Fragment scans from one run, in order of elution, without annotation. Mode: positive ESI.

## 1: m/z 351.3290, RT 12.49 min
strong (>30%): 123.0926 137.1163 150.1523 159.0387 160.1754 163.1414 178.2018 185.8958 189.2051 205.2045 215.2383 277.2934 293.2645 349.3376

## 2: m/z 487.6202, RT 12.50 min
strong (>30%): 132.0777 158.1439 191.1100 205.2029 257.1812 267.2305 333.4108 341.3481 345.3868 359.4040 417.4746 429.4356 455.9695 473.5192

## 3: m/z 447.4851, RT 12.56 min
strong (>30%): 447.4892
medium (5-30%): 91.0153 107.1333 165.2013 176.1080 179.1855 183.1749 236.2075 307.2807 333.2798 389.3611 404.4719 445.4669 445.5200

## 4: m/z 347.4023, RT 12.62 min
strong (>30%): 123.1277 124.1591 155.1765 170.1661 173.1207 174.1620 204.1790 205.1671 251.2715 273.2870 281.2547 296.1789 301.3534 327.2819

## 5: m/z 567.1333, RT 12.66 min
strong (>30%): 159.0324 227.0485
medium (5-30%): 141.8379 141.9091 293.3152 441.4742 464.7807 466.7310 527.6269 564.8222 564.8552 564.9030 565.5717 565.6319

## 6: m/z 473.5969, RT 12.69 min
strong (>30%): 116.1003 133.0449 146.1419 152.1409 157.1134 172.1898 211.1456 286.1534 317.3834 329.3993 337.3365 425.4290 440.9349 471.5026

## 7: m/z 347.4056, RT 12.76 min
strong (>30%): 109.1489 121.0788 123.0956 192.1949 213.2013 249.2627 276.7965 277.3399 291.2540 305.2680 327.2975 345.3204 345.3535 345.3832

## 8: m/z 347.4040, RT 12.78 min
strong (>30%): 121.1533 123.0934 134.0510 157.1655 165.1294 188.1871 273.2901 274.2920 281.3153 287.2725 293.2614 303.3305 303.3622 345.3677

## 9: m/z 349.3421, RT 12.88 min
strong (>30%): 106.1180 161.1433 171.1120 181.1600 185.2090 225.2362 263.2783 268.1680 289.3335 291.2843 319.2798 333.3161 334.3672 347.3976

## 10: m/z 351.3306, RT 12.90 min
strong (>30%): 101.1037 109.1120 123.1358 123.1667 165.1271 179.0603 181.1600 186.1991 195.1534 223.2034 277.2763 293.2703 293.3050 349.3460

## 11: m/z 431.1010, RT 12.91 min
strong (>30%): 159.0324 227.0484
medium (5-30%): 91.0157 149.1968 274.2552 303.3338 369.3643 370.3711 398.3994 412.2071 413.4685 426.0574 429.4736 429.5090

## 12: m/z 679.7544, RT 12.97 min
strong (>30%): 227.0507 271.0947 551.5530 607.6600 677.7697 679.7549
medium (5-30%): 189.1660 228.0530 244.0437 269.0716 295.0735 481.5580 547.6288 677.9554

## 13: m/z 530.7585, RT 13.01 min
strong (>30%): 136.1642 159.0297 177.1558 191.0818 209.1689 227.0438 234.2504 273.3061 307.2903 316.3302 347.3330 357.2417 362.2743 473.5592

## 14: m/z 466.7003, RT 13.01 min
strong (>30%): 466.6959
medium (5-30%): 159.0306 189.1715 200.1822 239.1902 262.2260 279.2680 333.3442 337.3428 340.7182 399.4274 451.7190 456.1719 464.5009

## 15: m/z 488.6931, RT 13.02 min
strong (>30%): 121.1499 123.1341 127.1240 159.0310 195.1979 217.0186 217.1438 227.0439 259.2529 303.3498 314.7426 419.4909 431.3969 443.4840

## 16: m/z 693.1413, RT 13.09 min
strong (>30%): 217.0160 227.0501 353.0541
medium (5-30%): 157.0193 160.0342 228.0540 275.2429 363.0951 385.4046 489.0923 489.6970 537.5425 559.1124 663.7038

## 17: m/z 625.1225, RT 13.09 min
strong (>30%): 227.0501 363.0858
medium (5-30%): 137.1183 159.0322 285.0359 353.0478 354.0519 421.0732 431.1063 491.0943 554.4344 584.5379 621.6421 621.6906

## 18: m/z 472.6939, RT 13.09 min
strong (>30%): 472.6932
medium (5-30%): 150.1253 172.1911 173.1873 180.1869 223.1926 249.2226 274.0389 275.2561 301.2512 369.3659 413.8104 453.5144 470.5681

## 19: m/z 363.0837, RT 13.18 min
strong (>30%): 91.0124 159.0328 227.0475
medium (5-30%): 90.9508 147.1591 166.1339 218.9682 228.0500 231.2020 249.1837 293.2914 305.2641 334.3454 361.4047

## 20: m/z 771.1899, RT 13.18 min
strong (>30%): 227.0486 363.0824 431.1016
medium (5-30%): 159.0298 184.1510 228.0508 295.0664 364.0868 499.1192
weak (<5%): 432.1038 500.1249 567.1331 616.8228 635.1491

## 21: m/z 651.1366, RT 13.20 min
strong (>30%): 227.0492 243.0294
medium (5-30%): 159.0300 175.0102 193.1675 311.0439 380.0757 409.4390 422.4044 528.0797 552.0488 562.6218 623.6439 648.6797

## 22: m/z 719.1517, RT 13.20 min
strong (>30%): 133.1495 227.0484 273.8104 288.3153 295.0667 297.2830 311.0483 363.0911 379.0667 447.0838 448.0873 470.4538 499.1154 568.1370

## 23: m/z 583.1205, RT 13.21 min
strong (>30%): 106.9912 159.0324 227.0489 243.0292 321.3889
medium (5-30%): 175.0126 223.1945 228.0530 289.0458 309.2378 352.2679 361.3290 363.0981 581.6178

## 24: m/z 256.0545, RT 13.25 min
strong (>30%): 140.9779 158.9968 170.9994 215.0121 233.0270
medium (5-30%): 99.0666 115.0050 132.9796 137.1550 168.1411 177.0152 185.0195 187.0035 199.0292

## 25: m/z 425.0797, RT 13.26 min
strong (>30%): 101.1017 215.0090 221.0250 251.0449 255.0432 289.0480 294.1954 295.2650 303.1356 345.0259 355.1730 363.0379 398.0724 399.3840

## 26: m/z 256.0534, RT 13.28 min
strong (>30%): 130.9879 140.9762 158.9940 177.0149
medium (5-30%): 97.9543 105.1115 151.9691 173.9644 187.0012 196.2059 203.0311 207.0126 240.2352 254.2968

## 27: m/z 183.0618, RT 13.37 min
strong (>30%): 98.0103 127.0222
medium (5-30%): 99.0080 114.0443 116.9801 117.0204 118.9901 121.0092 131.0152 135.0188 139.9431 141.0130 159.0303 170.1499

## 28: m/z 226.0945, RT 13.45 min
strong (>30%): 93.0547 100.9983 101.9943 115.0071 117.0181 127.0203 129.0202 139.0227 153.0187 157.0360 159.0881 175.0597 181.1626 211.1196

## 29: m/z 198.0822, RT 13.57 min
strong (>30%): 123.0008 123.0784 139.0096 141.0199 175.0500 177.0459
medium (5-30%): 89.9758 114.0103 117.0215 130.0646 139.1366 170.9896 190.1116 195.9884

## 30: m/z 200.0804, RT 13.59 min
strong (>30%): 121.0030 123.0121 135.0003 139.0217 157.0278
medium (5-30%): 89.9758 96.9757 98.9755 141.0213 159.0379 165.0990 169.0327 175.0510 177.0603

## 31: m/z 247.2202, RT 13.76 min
strong (>30%): 93.1104 114.1102 123.1005 124.0586 133.1197 135.1095 136.1313 148.9830 156.0846 159.0605 167.9914 177.0073 181.0609 214.0275

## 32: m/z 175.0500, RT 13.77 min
strong (>30%): 87.9743 122.9989 139.0145 146.0144 157.0253
medium (5-30%): 123.0254 130.9765 141.0189 175.0503

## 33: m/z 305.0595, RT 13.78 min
strong (>30%): 171.1849 203.9738 220.9698 229.1424 242.0248 243.1998 244.9911 254.0556 256.0105 257.0084 270.9622 281.0177 281.1278 283.0267

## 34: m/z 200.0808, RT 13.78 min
strong (>30%): 107.9859 113.9402 117.0289 121.0039 123.0004 128.9818 139.0114 141.0160 151.0161 157.0300 159.0305 175.0509 176.0631 178.0443

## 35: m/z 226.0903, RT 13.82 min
strong (>30%): 100.9730 101.9883 121.0022 123.0276 139.0182 149.9686 156.9512 163.0414 166.9970 167.0254 175.0606 177.9912 182.0317 185.0501

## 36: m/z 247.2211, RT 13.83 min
strong (>30%): 87.9762 120.1371 122.0207 135.1077 136.1155 139.0685 146.0216 158.9927 165.9902 173.0180 176.2164 205.0156 210.0335 221.0201

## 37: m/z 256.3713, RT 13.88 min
strong (>30%): 97.0385 101.9915 123.1667 140.9905 146.1588 153.0140 155.0494 167.9707 174.0038 174.9846 176.0367 199.0110 218.0250 235.0436

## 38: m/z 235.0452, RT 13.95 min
strong (>30%): 44.9374 127.0197 136.9761 141.8302 144.0577 154.0836 157.0278 165.9741 177.9744 178.0222 192.0313 196.0349 201.0892 214.0090

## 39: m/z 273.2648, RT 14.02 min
strong (>30%): 135.0026 135.9989 168.0636 169.0871 173.0154 179.0044 201.0267 205.1638 217.0315 229.0641 235.0492 237.0557 252.9495
medium (5-30%): 199.0181

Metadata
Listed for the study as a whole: Acropora, Porites
Mass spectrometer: maXis
Run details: material: coral or algae tissue disc; extract: 70% methanol; method: maXis qTOF positive mode; setting: Vostok island; transect sample: E
Project: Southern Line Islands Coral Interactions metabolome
